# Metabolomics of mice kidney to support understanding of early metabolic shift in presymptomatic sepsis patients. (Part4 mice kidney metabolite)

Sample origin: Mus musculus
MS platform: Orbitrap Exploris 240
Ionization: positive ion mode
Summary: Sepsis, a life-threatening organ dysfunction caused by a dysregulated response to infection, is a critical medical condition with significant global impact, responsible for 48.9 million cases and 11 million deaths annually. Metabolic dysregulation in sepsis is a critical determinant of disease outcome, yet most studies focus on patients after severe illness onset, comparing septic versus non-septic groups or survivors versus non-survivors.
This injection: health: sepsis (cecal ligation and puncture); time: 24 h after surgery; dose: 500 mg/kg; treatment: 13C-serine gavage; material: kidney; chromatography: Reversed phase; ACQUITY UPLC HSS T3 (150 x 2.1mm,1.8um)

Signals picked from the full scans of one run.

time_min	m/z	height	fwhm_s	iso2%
0.17	117.959	7.9e5	5	-
0.23	159.013	7.6e5	32	-
0.23	431.819	4.2e5	32	17
0.28	132.958	1.7e6	14	1
0.28	150.969	9.1e5	15	-
0.28	191.972	4.0e5	43	-
0.30	117.959	2.2e6	6	8
0.30	79.956	4.5e5	19	-
0.30	135.969	4.0e5	24	-
0.30	264.873	3.8e5	42	7
0.61	117.959	1.6e6	10	-
0.61	132.958	4.7e5	23	-
0.78	89.964	6.9e5	48	-
0.80	117.959	1.5e6	4	-
0.82	69.045	4.1e5	21	-
0.86	117.959	1.5e6	4	-
0.91	117.959	1.6e6	3	-
0.92	305.148	2.7e6	3	39
0.92	303.148	2.2e6	3	-
0.92	265.145	1.4e6	3	44
0.92	293.119	1.3e6	3	39
0.92	204.220	1.0e6	3	-
0.92	112.112	8.7e5	5	-
0.92	449.078	8.0e5	3	32
0.92	256.134	4.1e5	3	-
0.92	73.969	3.9e5	13	-
0.95	69.045	4.0e5	10	-
0.96	117.959	1.5e6	8	-
0.96	118.086	8.4e5	10	-
0.96	208.087	4.0e5	3	-
1.02	119.019	2.5e6	3	14
1.02	86.993	1.9e6	3	13
1.02	101.008	1.5e6	3	14
1.02	216.951	1.3e6	3	14
1.02	218.984	1.2e6	3	-
1.02	105.003	1.2e6	3	15
1.02	132.998	9.9e5	3	21
1.02	130.965	8.7e5	3	-
1.02	234.961	7.9e5	3	13
1.02	114.988	5.4e5	2	66
1.02	102.970	5.2e5	3	-
1.02	148.976	5.1e5	4	-
1.02	232.999	5.1e5	3	28
1.02	68.982	4.6e5	3	-
1.03	89.107	7.6e5	3	-
1.04	89.964	4.3e5	3	-
1.07	133.097	1.7e6	3	-
1.07	116.071	1.5e6	3	-
1.07	155.079	5.6e5	3	-
1.07	115.087	5.1e5	3	-
1.08	298.187	1.2e6	4	-
1.08	84.081	1.1e6	5	-
1.08	129.102	4.4e5	5	-
1.09	174.938	3.0e6	3	-
1.09	106.951	2.6e6	3	-
1.09	142.948	2.2e6	3	-
1.09	185.069	2.0e6	3	-
1.09	212.852	1.6e6	2	-
1.09	158.922	1.4e6	3	-
1.09	275.038	1.3e6	3	-
1.09	120.966	9.6e5	3	-
1.09	278.881	9.6e5	3	-
1.09	300.863	9.3e5	2	-
1.09	198.876	8.5e5	2	-
1.09	262.907	7.7e5	3	-
1.09	182.902	7.0e5	2	-
1.09	284.889	6.6e5	2	-
1.09	327.010	5.2e5	2	-
1.09	294.855	4.4e5	3	-
1.10	174.896	9.7e5	3	-
1.11	263.013	1.0e6	3	-
1.11	278.987	5.9e5	3	-
1.11	204.134	5.4e5	3	-
1.11	234.145	5.3e5	3	-
1.11	261.156	4.6e5	3	-
1.12	412.113	2.2e6	3	-
1.12	285.121	1.3e6	3	-
1.12	161.128	9.1e5	3	-
1.12	293.136	6.2e5	2	-
1.12	201.934	5.9e5	2	-
1.12	303.214	5.4e5	3	-
1.12	98.984	4.5e5	3	-
1.12	195.003	4.4e5	3	-
1.12	193.983	4.0e5	2	-
1.13	309.166	2.3e6	5	-
1.13	169.986	2.0e6	3	-
1.13	191.139	2.0e6	3	-
1.13	185.960	1.6e6	3	-
1.13	163.978	1.2e6	2	-
1.13	178.059	1.1e6	3	-
1.13	213.098	6.2e5	5	-
1.13	155.043	5.7e5	3	-
1.13	173.021	4.7e5	4	-
1.15	251.037	2.5e6	3	-
1.15	133.061	2.3e6	3	-
1.15	108.011	1.1e6	3	-
1.15	74.024	1.0e6	3	-
1.15	95.060	6.8e5	3	-
1.15	157.074	6.5e5	3	-
1.15	523.048	5.0e5	2	-
1.15	376.052	4.8e5	2	-
1.15	273.019	4.7e5	3	-
1.15	87.055	4.4e5	4	-
1.16	262.140	9.3e5	4	-
1.16	373.068	4.0e5	3	-
1.16	193.082	3.9e5	3	-
1.16	378.090	3.8e5	3	-
1.17	218.150	2.9e6	6	-
1.17	290.100	1.8e6	3	-
1.17	243.109	1.6e6	3	-
1.17	220.093	6.2e5	3	-
1.17	282.155	5.8e5	3	-
1.18	248.161	1.1e6	4	-
1.18	279.155	7.1e5	3	-
1.18	189.980	6.4e5	3	-
1.19	262.151	1.8e6	3	-
1.19	276.155	1.2e6	3	-
1.19	326.108	7.6e5	3	-
1.19	257.124	6.0e5	3	-
1.19	290.087	5.6e5	3	-
1.19	308.098	4.4e5	3	-
1.19	236.113	3.9e5	5	-
1.20	177.087	1.0e6	3	-
1.20	221.077	4.7e5	4	-
1.21	203.175	2.6e6	3	-
1.21	116.071	2.0e6	3	-
1.21	275.172	9.2e5	7	-
1.21	237.181	7.2e5	3	-
1.22	432.222	1.9e6	3	-
1.22	158.092	1.7e6	4	-
1.22	176.116	1.5e6	3	-
1.22	162.124	1.2e6	4	-
1.22	157.108	7.5e5	3	-
1.22	210.134	6.3e5	3	-
1.23	157.170	2.5e6	3	-
1.23	198.124	2.3e6	3	-
1.23	164.109	9.7e5	3	-
1.23	247.985	9.4e5	3	-
1.23	349.033	8.1e5	3	-
1.23	76.076	7.2e5	3	-
1.23	153.092	5.3e5	3	-
1.24	264.108	2.1e6	3	-
1.24	232.140	8.8e5	5	-
1.24	134.117	7.6e5	4	-
1.24	282.118	4.0e5	3	-
1.25	262.151	1.8e6	3	-
1.25	234.108	7.0e5	3	-
1.27	141.999	1.1e6	3	-
1.27	335.193	9.9e5	3	-
1.27	90.091	5.3e5	4	-
1.27	180.087	5.0e5	6	-
1.28	105.104	2.1e6	4	-
1.29	205.082	4.8e5	3	-
1.30	257.147	3.8e5	3	-
1.31	105.113	5.6e5	4	-
1.31	207.098	4.7e5	5	-
1.31	119.084	4.2e5	3	-
1.32	237.181	1.6e6	3	-
1.32	250.985	5.4e5	3	-
1.32	190.107	4.7e5	7	-
1.33	259.086	2.9e6	3	4
1.33	244.079	9.7e5	3	-
1.33	133.050	8.8e5	4	-
1.33	262.103	5.8e5	5	-
1.33	260.053	5.7e5	2	-
1.33	315.168	5.3e5	3	-
1.33	132.066	5.0e5	4	-
1.33	186.087	4.7e5	3	-
1.34	177.087	3.0e6	3	-
1.34	373.066	2.6e6	2	-
1.34	166.053	2.2e6	4	-
1.34	147.076	2.1e6	3	-
1.34	204.087	1.6e6	3	-
1.34	150.076	1.2e6	4	-
1.34	395.048	1.2e6	2	-
1.34	186.076	6.8e5	3	-
1.34	224.992	6.8e5	2	-
1.34	139.015	4.9e5	3	-
1.34	222.097	4.5e5	3	-
1.34	86.096	4.4e5	3	-
1.34	159.076	3.8e5	5	-
1.35	117.959	1.2e6	14	-
1.35	426.985	7.1e5	3	-
1.35	286.961	6.6e5	3	-
1.36	262.140	1.4e6	3	-
1.36	319.161	1.3e6	3	-
1.36	110.071	5.0e5	3	-
1.38	170.092	2.6e6	3	-
1.38	303.178	1.9e6	3	-
1.38	276.167	1.7e6	3	-
1.38	69.033	1.2e6	3	-
1.38	290.146	5.3e5	5	-
1.38	144.102	4.4e5	3	-
1.38	201.087	3.8e5	3	-
1.39	291.130	1.0e6	3	-
1.39	204.098	4.4e5	5	-
1.40	341.331	1.3e6	3	-
1.40	191.102	1.1e6	3	-
1.40	69.137	9.8e5	3	-
1.40	203.086	9.3e5	3	-
